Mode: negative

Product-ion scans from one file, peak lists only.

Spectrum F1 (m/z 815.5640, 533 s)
90.620	5
202.079	8
815.564	100

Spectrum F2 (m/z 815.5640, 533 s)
90.619	5
202.079	10
815.564	100

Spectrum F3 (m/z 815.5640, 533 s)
202.079	10
815.564	100

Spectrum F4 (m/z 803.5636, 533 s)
115.921	16
132.868	10
145.963	22
181.072	13
202.079	100
203.082	17
458.349	12
503.077	55
504.081	18
798.574	12

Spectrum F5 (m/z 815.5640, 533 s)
90.619	5
202.079	6
815.564	100

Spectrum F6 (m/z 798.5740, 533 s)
752.568	100

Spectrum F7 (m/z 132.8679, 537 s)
115.921	14
132.868	100

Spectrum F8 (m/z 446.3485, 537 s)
61.988	100
202.079	21

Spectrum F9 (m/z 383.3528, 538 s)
383.353	100

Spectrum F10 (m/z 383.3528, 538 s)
337.348	23
383.353	100

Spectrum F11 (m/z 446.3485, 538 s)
61.988	100
202.079	9

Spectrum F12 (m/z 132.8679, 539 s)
132.868	100

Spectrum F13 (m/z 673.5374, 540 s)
673.537	100

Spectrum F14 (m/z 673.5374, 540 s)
673.539	100

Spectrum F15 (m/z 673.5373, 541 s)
673.545	100

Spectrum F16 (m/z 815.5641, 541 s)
815.556	100

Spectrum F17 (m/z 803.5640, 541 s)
803.564	100

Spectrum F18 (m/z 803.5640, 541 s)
89.286	5
202.079	10
803.564	100

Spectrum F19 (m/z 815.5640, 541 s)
815.564	100

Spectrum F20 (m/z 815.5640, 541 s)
90.619	5
202.079	10
815.563	100

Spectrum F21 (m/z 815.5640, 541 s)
202.079	10
815.564	100

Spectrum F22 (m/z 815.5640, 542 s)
90.619	5
202.079	7
815.563	100

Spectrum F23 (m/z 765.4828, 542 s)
765.483	100

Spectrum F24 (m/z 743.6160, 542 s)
743.616	100

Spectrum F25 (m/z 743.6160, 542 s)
743.625	100

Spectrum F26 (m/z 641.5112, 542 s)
115.921	6
120.032	6
145.963	20
146.966	7
181.072	6
202.079	100
203.082	17
446.348	6
633.506	7
641.511	18

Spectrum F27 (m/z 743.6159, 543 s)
82.625	5
202.079	15
743.616	100

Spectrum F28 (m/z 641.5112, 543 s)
202.079	72
641.512	100

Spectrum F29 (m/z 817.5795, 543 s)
90.843	5
202.079	9
817.580	100

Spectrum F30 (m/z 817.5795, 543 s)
90.843	5
202.079	8
817.580	100

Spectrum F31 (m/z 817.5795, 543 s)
90.844	5
202.079	9
817.581	100

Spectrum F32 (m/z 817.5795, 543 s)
817.579	100

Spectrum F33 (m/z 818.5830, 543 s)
90.955	5
202.079	7
818.583	100

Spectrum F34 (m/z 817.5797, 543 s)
800.590	26
801.593	13
802.598	4
817.580	100

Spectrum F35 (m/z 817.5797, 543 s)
90.843	5
202.079	7
817.579	100

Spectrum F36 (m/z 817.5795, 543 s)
90.843	5
202.079	6
817.579	100

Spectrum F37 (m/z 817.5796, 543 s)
90.843	5
202.079	9
817.580	100

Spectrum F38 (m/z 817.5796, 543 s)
90.843	5
202.079	8
817.580	100

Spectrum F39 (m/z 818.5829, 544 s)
145.963	20
202.079	100
203.082	17
633.506	6
743.616	31
744.619	14
800.590	29
801.593	15
815.564	7
818.583	42

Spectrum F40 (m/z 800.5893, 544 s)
800.590	100

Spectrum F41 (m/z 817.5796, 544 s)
90.843	5
202.079	8
203.081	1
817.579	100

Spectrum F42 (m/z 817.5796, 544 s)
90.843	5
202.079	8
817.579	100

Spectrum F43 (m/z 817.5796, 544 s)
202.079	9
817.579	100

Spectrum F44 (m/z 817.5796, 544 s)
202.079	9
817.579	100

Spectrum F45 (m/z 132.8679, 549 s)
115.921	13
132.868	100

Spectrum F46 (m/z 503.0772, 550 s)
80.002	4
115.921	6
120.032	6
126.965	6
132.868	6
134.865	5
145.963	20
181.072	10
202.079	100
203.082	18

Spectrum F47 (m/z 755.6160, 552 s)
755.616	100

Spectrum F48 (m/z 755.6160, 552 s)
755.607	100

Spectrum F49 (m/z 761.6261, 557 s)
761.626	100

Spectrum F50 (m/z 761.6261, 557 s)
84.626	5
202.079	10
761.626	100

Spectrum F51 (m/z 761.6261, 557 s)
761.626	100

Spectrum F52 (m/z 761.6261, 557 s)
761.627	100

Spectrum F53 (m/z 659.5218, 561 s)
659.522	100

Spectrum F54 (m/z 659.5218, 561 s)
659.525	100

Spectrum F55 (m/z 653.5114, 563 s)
653.511	100

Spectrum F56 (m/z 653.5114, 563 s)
202.079	100
653.510	72

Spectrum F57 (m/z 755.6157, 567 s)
202.079	15
755.616	100

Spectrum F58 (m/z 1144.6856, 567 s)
1144.686	100

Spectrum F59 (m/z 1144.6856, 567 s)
152.996	31
176.035	4
202.051	5
279.233	74
379.142	4
695.466	7
899.531	4
1075.616	44
1076.615	7
1144.687	100

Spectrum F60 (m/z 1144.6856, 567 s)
152.996	34
279.233	78
695.466	7
1075.616	45
1076.617	7
1144.687	100
